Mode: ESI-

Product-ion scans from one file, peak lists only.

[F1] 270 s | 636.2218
636.2218	100

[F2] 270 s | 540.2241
540.2241	100

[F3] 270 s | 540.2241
123.0089	31
202.0788	19
385.0800	27
454.1508	55
471.1543	19
540.2244	100

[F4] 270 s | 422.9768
422.9773	100

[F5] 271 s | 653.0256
79.9574	55
80.9652	16
202.0788	6
479.0266	30
481.0420	10
653.0258	100

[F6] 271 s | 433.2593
194.0585	39
433.2596	100

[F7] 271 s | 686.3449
686.3448	100

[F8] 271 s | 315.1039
315.1039	100

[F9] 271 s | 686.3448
202.0788	7
304.1699	21
352.1222	6
439.1788	8
440.1870	26
441.1942	7
617.2809	85
618.2835	6
686.3525	100

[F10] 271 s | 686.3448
304.1664	23
439.1739	7
440.1818	28
441.1887	7
617.2743	94
686.3455	100

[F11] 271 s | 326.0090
126.9052	8
202.0788	8
326.0093	100

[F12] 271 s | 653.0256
79.9574	14
80.9652	5
202.0788	2
479.0269	7
480.0336	2
481.0422	6
653.0263	100
